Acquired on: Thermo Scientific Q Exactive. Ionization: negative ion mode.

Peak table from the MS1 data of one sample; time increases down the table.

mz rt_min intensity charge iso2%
302.165 2.70 1.2e5 - -
132.868 2.70 8.9e4 - -
522.082 2.70 8.4e4 - -
402.294 2.70 8.3e4 - -
78.941 2.70 7.3e4 - -
110.976 2.71 3.8e5 - -
404.301 2.71 3.7e5 - -
412.219 2.71 3.0e5 - -
515.431 2.71 2.9e5 - -
724.598 2.71 2.6e5 - -
253.075 2.71 2.1e5 - -
436.244 2.71 1.5e5 - -
422.312 2.71 1.1e5 - -
470.242 2.71 1.1e5 - -
393.526 2.71 1.1e5 - -
448.328 2.71 1.1e5 - -
423.306 2.71 1.1e5 - -
768.530 2.71 9.9e4 - -
77.453 2.71 6.7e4 - -
418.051 2.72 4.2e5 - -
146.966 2.72 2.7e5 - -
137.986 2.72 1.8e5 - -
393.028 2.72 1.3e5 - -
192.049 2.72 1.3e5 - -
523.150 2.72 1.1e5 - -
524.145 2.72 1.1e5 - -
122.976 2.72 9.4e4 - -
243.053 2.73 3.8e5 - -
487.400 2.73 3.2e5 - -
597.367 2.73 2.8e5 - -
400.306 2.73 2.7e5 - -
164.035 2.73 2.5e5 - -
722.598 2.73 2.0e5 - -
130.944 2.73 2.0e5 - -
237.149 2.73 9.7e4 - -
479.126 2.74 3.8e5 - -
333.091 2.74 3.3e5 - -
269.248 2.74 3.1e5 - -
421.308 2.74 3.0e5 - -
92.050 2.74 1.6e5 - -
100.737 2.74 1.5e5 - -
405.313 2.74 1.3e5 - -
271.228 2.74 1.3e5 - -
301.078 2.74 1.3e5 - -
725.602 2.74 1.3e5 - -
415.306 2.74 1.2e5 - -
156.001 2.74 9.9e4 - -
115.920 2.75 3.9e5 - -
166.040 2.75 2.6e5 - -
227.022 2.75 1.8e5 - -
123.902 2.75 1.2e5 - -
497.126 2.75 1.0e5 - -
116.921 2.75 4.1e4 - -
283.113 2.76 4.5e5 - -
694.567 2.76 3.6e5 - -
283.418 2.76 3.5e5 - -
666.535 2.76 3.3e5 - -
418.601 2.76 3.2e5 - -
300.080 2.76 1.8e5 - -
206.009 2.76 1.6e5 - -
75.145 2.76 1.4e5 - -
488.403 2.76 4.4e4 - -
94.083 2.76 4.1e4 - -
222.923 2.77 4.4e5 - -
373.260 2.77 3.4e5 1 -
116.928 2.77 3.1e5 - -
372.275 2.77 3.0e5 - -
569.336 2.77 2.7e5 - -
127.003 2.77 1.3e5 - -
250.002 2.77 1.2e5 - -
512.268 2.77 1.2e5 - -
365.469 2.77 8.2e4 - -
242.103 2.77 6.0e4 - -
779.489 2.77 4.6e4 - -
72.255 2.77 4.2e4 - -
376.271 2.78 2.5e5 - -
412.343 2.78 1.7e5 - -
412.196 2.78 1.6e5 - -
203.082 2.78 1.2e5 - -
163.076 2.78 1.2e5 - -
352.322 2.78 1.2e5 - -
417.222 2.78 8.7e4 - -
224.135 2.78 5.5e4 - -
97.450 2.78 5.4e4 - -
77.934 2.78 4.3e4 - -
297.243 2.79 3.7e5 - -
414.200 2.79 2.9e5 - -
407.256 2.79 2.4e5 1 47
375.025 2.79 2.0e5 - -
410.199 2.79 1.4e5 - -
99.926 2.79 1.2e5 - -
87.009 2.79 1.1e5 - -
275.036 2.79 1.0e5 - -
256.367 2.79 9.9e4 - -
510.223 2.79 9.7e4 - -
136.991 2.79 5.8e4 - -
315.063 2.79 5.7e4 - -
317.054 2.79 4.4e4 - -
315.058 2.80 4.4e5 - -
371.281 2.80 2.2e5 - -
215.014 2.80 1.6e5 - -
434.275 2.80 1.2e5 - -
365.023 2.80 1.0e5 - -
199.134 2.80 9.9e4 - -
496.239 2.80 9.2e4 - -
511.220 2.81 2.6e5 - -
96.960 2.81 2.0e5 - -
493.123 2.81 1.4e5 - -
457.187 2.81 1.3e5 - -
459.332 2.81 1.2e5 - -
316.057 2.81 1.2e5 - -
275.045 2.81 9.4e4 - -
213.051 2.81 8.8e4 - -
763.520 2.81 8.2e4 - -
202.051 2.82 3.9e5 - -
743.474 2.82 2.8e5 1 -
771.505 2.82 2.2e5 1 -
470.242 2.82 2.0e5 - -
429.195 2.82 1.7e5 - -
443.223 2.82 1.6e5 - -
228.205 2.82 1.3e5 - -
385.045 2.82 8.6e4 - -
469.220 2.82 7.9e4 - -
352.213 2.82 7.4e4 - -
114.019 2.82 6.8e4 - -
210.931 2.83 1.4e5 - -
476.192 2.83 1.2e5 - -
224.165 2.83 1.1e5 - -
377.281 2.83 7.4e4 - -
751.460 2.83 6.3e4 - -
347.244 2.83 6.1e4 - -
142.087 2.83 4.3e5 - -
135.045 2.83 3.1e5 - -
159.064 2.83 1.4e5 - -
495.120 2.83 9.6e4 - -
241.217 2.83 7.4e4 - -
235.182 2.83 7.0e4 - -
128.035 2.83 5.4e4 - -
213.149 2.83 5.3e4 - -
131.071 2.83 5.3e4 - -
255.054 2.83 5.0e4 - -
298.247 2.83 4.9e4 - -
146.908 2.83 4.9e4 - -
313.119 2.83 4.0e4 - -
154.947 2.84 2.6e5 - -
333.228 2.84 2.4e5 1 -
165.055 2.84 1.8e5 - -
132.045 2.84 1.6e5 - -
461.348 2.84 1.6e5 - -
136.015 2.84 1.6e5 - -
151.040 2.84 1.4e5 - -
221.104 2.84 1.2e5 - -
133.066 2.84 1.1e5 - -
196.025 2.84 1.0e5 - -
409.273 2.84 8.8e4 - -
209.067 2.84 7.9e4 - -
127.040 2.84 6.5e4 - -
499.374 2.84 6.5e4 - -
473.547 2.84 6.1e4 - -
118.005 2.84 5.7e4 - -
487.173 2.84 5.7e4 - -
295.085 2.84 4.6e4 - -
192.030 2.84 4.5e4 - -
433.316 2.85 4.5e5 1 -
208.934 2.85 3.3e5 - -
390.050 2.85 2.6e5 - -
218.046 2.85 2.5e5 1 -
448.174 2.85 1.4e5 - -
403.270 2.85 1.4e5 - -
299.259 2.85 1.0e5 - -
465.104 2.85 8.4e4 - -
119.976 2.85 7.3e4 - -
163.015 2.85 7.0e4 - -
332.140 2.85 5.4e4 - -
183.049 2.85 5.2e4 - -
269.212 2.85 4.1e4 - -
129.056 2.86 4.0e5 - -
445.187 2.86 1.9e5 1 -
385.178 2.86 1.3e5 - -
421.155 2.86 1.3e5 - -
373.295 2.86 1.1e5 - -
145.050 2.86 1.0e5 - -
301.006 2.86 9.3e4 - -
250.981 2.86 7.7e4 - -
119.025 2.86 7.6e4 - -
255.171 2.86 6.6e4 - -
197.093 2.86 5.2e4 - -
95.010 2.86 5.1e4 - -
185.118 2.86 4.8e4 - -
232.924 2.86 4.7e4 - -
200.093 2.86 4.6e4 - -
80.940 2.86 4.4e4 - -
135.945 2.86 4.2e4 - -
373.278 2.86 4.0e4 - -
130.066 2.87 1.4e5 - -
146.061 2.87 9.9e4 - -
166.014 2.87 8.8e4 - -
467.102 2.87 7.9e4 - -
213.015 2.87 5.2e4 - -
112.999 2.87 5.0e4 - -
